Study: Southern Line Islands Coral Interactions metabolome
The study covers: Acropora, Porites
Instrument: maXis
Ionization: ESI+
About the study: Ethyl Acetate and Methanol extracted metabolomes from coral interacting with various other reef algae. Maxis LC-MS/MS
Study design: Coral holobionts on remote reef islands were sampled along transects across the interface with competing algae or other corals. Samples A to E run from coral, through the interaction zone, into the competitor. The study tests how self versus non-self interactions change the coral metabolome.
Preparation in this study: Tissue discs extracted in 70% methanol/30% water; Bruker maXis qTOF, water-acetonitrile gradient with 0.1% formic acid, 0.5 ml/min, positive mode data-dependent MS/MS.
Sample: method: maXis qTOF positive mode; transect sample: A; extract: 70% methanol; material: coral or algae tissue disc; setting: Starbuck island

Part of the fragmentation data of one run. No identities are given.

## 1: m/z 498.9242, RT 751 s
over 50%: 158.9627 226.9501 | 10 to 50%: 135.1186 139.0428 177.1425 216.0768 228.9490 254.2834 291.2003 295.0066 402.8741 479.0028 496.5514 496.8345 497.3236 | up to 10%: 121.9933 195.0966 207.1337 217.0405 220.0653 256.1099 262.1493 309.1682 375.3135 395.1690 400.1940 415.3456 435.2353 478.5440 480.5462 483.3759 493.2649 495.5561 496.3037 496.3363

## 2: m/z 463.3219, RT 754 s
over 50%: 461.3608 | 10 to 50%: 123.0385 123.9646 124.0843 124.9705 131.0913 146.0552 151.1111 153.0527 163.0707 179.1059 203.1073 213.1382 220.1041 221.1418 223.0996 293.1660 303.2273 309.2074 319.1488 319.1843 319.2377 329.1364 333.2721 335.1784 349.1241 352.1728 389.2483 403.3246 417.2186 443.3166 448.2795 460.3465 460.7888 461.2201 461.2915

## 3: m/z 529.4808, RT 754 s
over 50%: 527.3250 527.3734 527.4393 | 10 to 50%: 115.0795 121.1027 123.0798 150.1243 195.0914 196.0712 226.9501 263.1046 285.1060 305.1747 311.1037 317.2083 333.1994 363.2816 376.2596 393.1624 415.1655 443.2818 443.3466 459.2733 485.3586 495.8021 500.8227 511.4034 526.2931 526.5435 527.2537 527.6166 527.8498

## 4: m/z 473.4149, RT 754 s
over 50%: 116.0530 172.1124 | 10 to 50%: 113.0579 114.0526 122.1035 161.0968 169.1216 181.0476 208.1035 212.2442 223.0937 247.1098 249.1477 251.1182 259.2832 263.1175 263.1628 277.1337 291.1466 301.1202 333.2892 345.1747 352.4082 359.2601 385.3129 387.2649 387.3404 389.3279 405.2034 406.3300 407.2454 409.4212 414.3128 439.7782 457.3285 471.3414

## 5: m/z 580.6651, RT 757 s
over 50%: 254.2832 | 10 to 50%: 109.1034 158.9661 165.0893 172.0664 175.9521 205.1844 226.9491 230.9225 242.9269 243.9388 251.1173 253.1368 256.2667 279.1899 282.3167 283.2836 285.2965 289.1670 291.1591 296.3387 306.1793 318.2131 325.3573 372.9644 392.2853 433.4302 453.2812 479.5511 492.5424 493.5579 520.5894 521.5748 523.3441 547.3495 577.3716

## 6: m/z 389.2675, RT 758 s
over 50%: 123.0751 124.0929 149.1184 163.0703 169.0462 175.0716 178.9829 185.9704 199.0221 203.1030 203.8440 215.0802 219.8556 221.1058 221.1472 221.8492 223.1764 249.1471 251.1176 261.1077 289.1355 303.1572 317.2095 319.2120 321.1245 321.1673 324.3138 329.1733 329.2466 331.2179 331.2541 332.2003 333.1950 343.2204 345.2330 387.2248

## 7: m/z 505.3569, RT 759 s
over 50%: 415.3923 503.2913 503.3779 503.3949 | 10 to 50%: 123.0447 158.9650 179.0735 181.0793 223.0931 247.1217 247.1561 252.8838 256.2691 257.2769 265.1256 284.3060 294.1388 301.2176 305.1010 332.2111 369.1405 371.1591 373.2686 378.2612 384.7573 406.2648 416.3741 429.2639 437.2401 445.3418 447.3392 457.2755 480.5416 486.3741 502.3260 502.3868

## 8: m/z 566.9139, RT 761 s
over 50%: 226.9509 | 10 to 50%: 158.9638 563.3687 564.3771 564.6221 565.3646 | up to 10%: 138.8385 177.0786 195.0963 227.9552 239.1241 251.0795 263.1650 267.1124 269.3127 279.1609 281.0997 282.3113 284.2963 285.3033 286.3019 315.1883 362.9231 424.0669 434.2719 464.4877 477.2265 510.5625 520.5768 535.3279 537.2961 564.3235 564.4637 564.5381 565.1889 565.4066

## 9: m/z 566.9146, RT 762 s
over 50%: 226.9498 | 10 to 50%: 123.0374 158.9607 268.2926 282.3112 284.2938 294.9406 307.1831 564.3757 564.6859 565.3671 | up to 10%: 100.8700 118.1223 122.0965 179.1079 198.1271 219.1034 219.1358 230.9376 239.0810 251.1331 278.1674 283.0619 320.1155 337.1226 359.2550 389.2165 452.4637 502.3677 502.4123 503.4000 511.8337 563.3605 563.3993 563.8585 565.3309

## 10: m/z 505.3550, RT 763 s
over 50%: 503.3073 503.3148 503.3558 503.4086 | 10 to 50%: 104.9524 144.9934 195.1102 219.1300 221.1144 223.1040 226.9444 251.1244 256.2644 256.2975 261.0962 291.2542 294.1452 302.1803 303.1811 305.1701 321.1811 325.1671 335.1958 359.2437 365.1909 371.1459 371.1743 380.1521 389.2715 403.3226 404.3077 416.3231 419.2115 445.4001 457.2553 458.3465

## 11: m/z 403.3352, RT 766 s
over 50%: 401.3057 | 10 to 50%: 125.0590 135.1137 163.1158 179.0678 184.9753 191.0666 193.0948 205.0841 206.0605 211.0850 246.8898 247.1744 251.1045 267.1285 285.1854 287.1956 289.1180 292.2263 293.1730 295.0982 305.1143 305.1790 306.1234 317.2052 331.2105 335.1701 337.2613 341.2425 343.2238 345.1571 345.1906 356.1830 387.1692 401.2036 401.2354

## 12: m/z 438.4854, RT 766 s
over 50%: 123.1169 177.1606 186.1880 187.1853 309.1676 | 10 to 50%: 109.0939 115.0811 121.1000 123.0373 149.0938 166.1266 168.1697 169.1572 179.1037 180.1188 190.1324 193.1273 195.1045 209.0742 228.1030 235.1339 239.2378 249.1497 253.1398 263.1681 282.1617 332.1416 342.3133 371.1653 371.2097 372.1498 379.2095 419.1827 435.2758

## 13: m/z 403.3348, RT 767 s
over 50%: 158.9638 317.2097 317.2628 343.2249 401.2029 401.2903 | 10 to 50%: 70.9145 123.0398 123.0795 132.0911 132.1071 154.0957 177.1264 209.0730 211.1346 244.8710 248.0927 263.1590 273.1613 289.1322 291.2173 293.1685 305.1359 305.1707 313.2111 315.1817 317.1352 338.2057 345.2368 347.1795 347.2516 359.2141 387.2542 388.2165 388.2557 401.3307

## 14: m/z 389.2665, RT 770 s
over 50%: 105.9537 108.0785 123.1165 163.1104 177.0861 178.0913 179.0115 179.1021 193.0107 221.8536 223.0821 228.1356 231.8513 253.1615 261.1501 274.2040 277.0060 301.2081 303.1363 325.1016 341.2014 347.3168 373.1711 384.8612 387.2268 387.2833 | 10 to 50%: 188.9838 191.0690 193.0744 273.1668 277.0656 289.1377 323.1523 327.1684 331.1890 354.7525

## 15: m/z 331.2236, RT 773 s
over 50%: 111.0795 123.0733 128.9581 138.0266 181.0800 184.1111 187.0775 189.1576 198.1673 201.1343 205.0999 219.0750 222.9364 243.1339 256.1235 274.1566 275.1264 285.0357 290.1358 314.2717 329.1940 | 10 to 50%: 217.0412 263.1146 266.7527 275.8367 314.2011

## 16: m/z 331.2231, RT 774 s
over 50%: 95.9885 99.0903 103.9511 111.0826 123.0766 125.0563 153.1253 171.0983 175.1285 177.1069 184.1093 191.0961 197.1077 213.0493 224.1276 233.0769 241.2730 252.7589 255.1123 261.0628 263.1186 273.1614 277.0320 277.1811 312.9998 316.2230 329.1989 | 10 to 50%: 194.9425 301.8192 328.1189

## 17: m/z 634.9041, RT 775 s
over 50%: 226.9499 | 10 to 50%: 158.9616 362.9211 | up to 10%: 121.0536 123.0391 125.1014 130.1575 133.0827 148.8383 196.0977 211.0959 212.1150 215.1317 227.9554 242.2884 282.3042 299.1506 312.9719 348.2630 349.1587 349.2517 365.0146 365.1903 382.2259 428.2933 447.3580 450.8674 461.2940 501.4518 517.3311 535.3858 593.7773 599.3893 632.3250 632.5317 633.3063

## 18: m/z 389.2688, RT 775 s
over 50%: 178.9874 262.1093 327.2185 331.1962 373.2316 387.1948 387.2261 | 10 to 50%: 137.0543 165.0926 169.0919 191.0991 193.0797 193.1018 205.0725 221.8541 235.0839 243.1069 243.2032 257.0746 259.1339 259.1723 261.0984 265.1114 277.1416 278.8215 287.1205 287.1422 289.1577 300.1965 301.1629 323.1234 329.1656 334.1313 341.1937 359.2235 361.2332

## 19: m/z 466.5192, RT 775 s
over 50%: 193.0825 242.2445 463.2987 464.2922 464.3617 | 10 to 50%: 123.0502 128.9479 149.0594 169.2066 196.0196 197.0716 209.0754 235.1266 243.2435 249.1082 249.1867 256.2541 261.1017 263.2092 268.1241 280.1917 281.1220 284.8653 302.2000 327.1321 335.1690 338.1600 345.1610 368.2578 399.1255 401.2078 417.2521 421.2255 431.7520 446.2936 447.3791

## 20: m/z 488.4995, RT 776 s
over 50%: 226.9435 226.9825 485.3539 | 10 to 50%: 149.0934 165.0478 165.1245 183.0901 200.0276 209.0247 215.1346 217.0364 234.1266 250.1774 279.0900 287.0497 289.1375 303.2008 321.2370 334.2405 349.3187 355.1549 360.2314 363.2447 375.2277 378.2593 403.3315 413.3461 417.3416 427.3506 430.3595 431.2353 432.3768 455.7832 479.7106 486.2500 486.5045

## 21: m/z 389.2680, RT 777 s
over 50%: 387.2376 | 10 to 50%: 103.0123 124.1195 132.9801 133.0995 133.9642 138.0869 152.1254 163.0856 178.9841 180.0763 190.9817 193.0835 204.0657 217.1196 219.9589 235.1247 238.1098 242.1099 247.0528 251.1176 253.0484 263.1588 279.1582 293.1224 299.1196 304.2324 305.9707 311.1662 321.1365 323.1500 331.1856 343.2241 386.2697 387.1690 387.3618

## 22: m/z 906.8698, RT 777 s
over 50%: 226.9478 430.9108 498.8944 566.8942 | 10 to 50%: 106.9542 158.9656 189.1651 227.9472 242.9220 273.1843 318.2490 362.9262 363.9296 364.9289 401.3015 403.1976 449.0921 449.4423 459.3984 489.3911 493.2249 510.2505 522.5817 523.5965 524.5840 545.5589 565.3226 606.3494 613.1268 634.8821 641.0214 692.8221 713.2411 837.7168 842.5109 903.5933

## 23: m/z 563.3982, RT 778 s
over 50%: 226.9527 | 10 to 50%: 158.9635 284.2963 561.3602 | up to 10%: 111.0864 137.0935 200.9519 249.1147 255.1256 256.2627 280.1223 282.2794 282.3217 285.2993 290.1407 294.1414 305.3054 306.1615 306.2137 333.1653 343.1424 375.2512 391.2847 411.3108 428.3116 431.2619 453.3367 455.4708 478.5310 510.5782 522.6166 529.8306 543.3995 560.4570 561.4379 561.4969

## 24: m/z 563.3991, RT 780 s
over 50%: 226.9534 561.3715 | 10 to 50%: 158.9641 282.3145 284.2957 291.1558 510.5605 543.4252 561.3353 561.4302 | up to 10%: 132.9838 137.1334 149.1273 151.1439 164.0725 193.0882 235.1333 254.2716 269.1591 279.1708 285.3100 335.2051 343.1540 375.2440 376.2009 389.3625 418.3041 457.3979 483.3038 486.3979 487.4075 491.3597 495.2548 495.2833 520.6003 543.3772

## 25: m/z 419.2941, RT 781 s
over 50%: 277.1376 417.2581 417.2898 | 10 to 50%: 111.0020 112.0575 156.0644 179.1090 193.0824 195.1308 211.0921 216.9199 217.0473 219.0105 221.0506 221.1127 221.1512 235.1375 264.1588 265.1107 280.2044 281.1113 285.1100 287.1873 289.1470 293.1629 303.1344 305.1799 319.2028 334.1964 335.1856 345.1754 347.1789 349.2342 360.2387 361.2443 363.1761

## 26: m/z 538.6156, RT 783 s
over 50%: 256.2614 536.6114 | 10 to 50%: 121.1395 123.1147 125.1059 128.9982 135.0837 137.0549 158.9642 164.9181 180.0575 189.1677 209.0859 252.0676 254.2845 266.9726 270.3018 278.1907 279.1576 282.3116 286.3057 287.1587 307.1553 343.2348 349.2121 349.2679 401.2651 457.3627 465.2799 477.2874 482.5242 495.2628 520.5825 521.6199 536.2995 536.8165

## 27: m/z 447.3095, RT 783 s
over 50%: 445.2615 445.3244 445.3553 | 10 to 50%: 123.0794 153.0940 169.0434 175.0951 177.1554 178.9848 218.0824 241.0115 243.9589 251.1272 263.1243 299.1399 313.1949 319.1476 320.3221 329.2390 331.2537 334.2745 338.1759 343.1832 360.2479 377.1660 382.1790 387.1993 387.2439 387.3105 388.2646 389.2872 390.2971 399.2286 408.7675 445.2899 445.4169

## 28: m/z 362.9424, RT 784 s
over 50%: 158.9633 | 10 to 50%: 95.9949 108.0789 111.0791 122.0934 123.0463 155.0979 183.0721 193.0889 226.9534 233.1815 235.1216 265.1353 275.1353 275.1671 275.1947 277.1363 277.2489 285.7374 289.1523 292.2200 293.1697 297.1434 302.1876 303.1846 360.2146 360.3578 361.1556 361.1643 361.2253 361.2684 | up to 10%: 173.0758 238.0560 273.1744 343.1610 360.6828

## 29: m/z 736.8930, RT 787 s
over 50%: 158.9615 226.9497 430.9163 | 10 to 50%: 113.0557 122.9296 163.0782 233.1060 253.0676 272.7178 290.1318 297.0959 327.0118 337.1638 347.2149 349.1833 357.2105 362.9274 379.2728 383.2038 395.1537 430.8785 432.9137 463.8869 497.5982 509.2313 535.2189 566.8901 582.1022 619.2246 634.8680 638.8373 671.9551 673.5504 732.0651 733.7947 734.4808

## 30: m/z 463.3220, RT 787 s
over 50%: 158.9626 401.2902 | 10 to 50%: 74.9305 121.1004 123.0841 125.0172 151.0719 177.1215 190.9710 221.1120 223.1321 226.9619 229.1150 237.1069 246.1219 251.2064 261.1452 288.1384 292.7856 333.3227 337.1711 343.3095 351.1797 363.2130 378.1791 381.2095 390.2668 399.1798 423.2200 428.2302 445.2763 460.4296 460.8269 461.2435 461.2964 461.3592

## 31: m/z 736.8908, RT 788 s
over 50%: 226.9531 | 10 to 50%: 158.9615 290.1773 294.9407 362.9256 395.8999 407.3233 430.9149 498.8976 530.0309 531.0154 566.8978 733.4599 | up to 10%: 137.0070 228.1410 271.0856 288.2851 317.2081 323.1950 366.1605 370.3735 378.8988 379.2515 379.9301 380.3763 397.0254 420.9037 496.4248 499.9069 522.5892 523.6124 530.4160 584.8696 634.8625 688.3665 734.4261

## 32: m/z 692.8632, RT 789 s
over 50%: 226.9517 | 10 to 50%: 137.1305 158.9632 185.0743 185.1111 188.1003 216.9225 218.9200 276.9294 284.9107 294.9366 298.9222 335.2276 351.2523 352.9000 354.9023 362.9257 367.9184 379.1855 412.8492 420.8758 422.8692 430.3149 433.3632 434.8909 488.8925 489.0598 498.9125 499.3693 502.9026 519.2084 546.8371 548.1504 571.8358 664.4263 689.5649

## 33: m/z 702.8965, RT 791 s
over 50%: 226.9534 | 10 to 50%: 294.9414 362.9282 | up to 10%: 54.0811 65.8807 135.0207 136.0634 158.9657 160.9720 177.1100 200.2365 219.0444 227.9544 228.9586 253.1147 273.1941 295.9396 298.1291 359.2521 363.9341 364.9344 365.1081 430.9205 431.9230 432.2888 434.8749 488.9038 490.2734 495.2351 496.8354 498.9043 522.5908 566.8886 570.8729 612.3901 635.3823

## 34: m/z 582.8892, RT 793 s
over 50%: 158.9647 226.9516 242.9267 | 10 to 50%: 106.9506 129.0578 140.0686 174.9368 193.0844 195.0392 200.9455 240.9033 251.1095 252.1071 261.1783 262.8923 268.9389 304.2375 308.8990 325.1673 329.0570 369.2285 371.1663 377.1375 378.8944 387.2569 389.1523 426.1296 447.2521 458.1407 492.8430 522.2781 525.2069 534.8710 544.4884 553.2829 554.8196

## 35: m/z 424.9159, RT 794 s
over 50%: 214.9228 220.9328 | 10 to 50%: 90.9784 132.9962 155.0113 169.0618 172.9896 175.1455 182.0879 186.9218 188.9190 195.0411 211.1012 218.9178 219.1068 232.9235 235.1035 240.8358 244.8742 250.9412 253.1436 272.9543 283.0055 283.9707 288.9428 293.1192 299.0509 308.8675 313.2131 329.9009 351.2353 365.2601 383.1547 385.2028 423.1985 423.2775

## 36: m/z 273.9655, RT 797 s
over 50%: 158.9256 | 10 to 50%: 54.0688 66.9815 111.0792 128.0462 130.9270 136.9293 139.8890 140.9154 142.9066 145.0560 148.1067 153.0893 154.9319 159.9277 161.0409 170.9300 174.8972 174.9042 176.9359 179.0975 186.0139 190.9543 193.9086 196.1099 200.8769 202.0776 205.0793 211.0681 214.9170 219.1038 226.9117 232.9173 234.9570 236.9749 254.8915

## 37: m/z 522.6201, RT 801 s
over 50%: 99.9845 140.8959 206.1922 208.0570 249.1124 278.1212 286.8723 302.8487 305.1704 312.1815 319.2190 321.1457 333.1222 335.0867 342.8958 360.3162 375.7452 375.7915 384.8040 390.0065 404.8417 407.8227 411.8399 413.2630 422.8589 425.2402 433.8243 453.1926 456.8098 457.1885 458.8839 459.3104 479.2246 479.2726 486.7921 518.8420

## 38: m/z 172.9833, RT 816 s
over 50%: 66.0869 128.8989 130.0040 136.9200 138.9577 148.0146 | 10 to 50%: 88.9321 92.9002 106.9912 113.9525 113.9801 118.0619 120.9557 125.9490 132.0019 133.9321 134.9382 134.9637 145.0704 148.9777 150.0143 153.9598 156.9612

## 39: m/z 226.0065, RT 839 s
over 50%: 120.9487 138.9616 156.9736 163.9381 184.9701 | 10 to 50%: 97.9667 101.9454 105.9335 113.9333 116.9291 116.9485 122.0174 124.9702 125.1148 126.9672 130.9565 135.1116 136.9152 137.9699 138.9817 142.9374 144.9648 148.0726 148.9410 149.9020 150.9517 157.0473 159.1921 166.9609 174.9851 175.9100 178.8604 192.9063 196.9160 216.8761
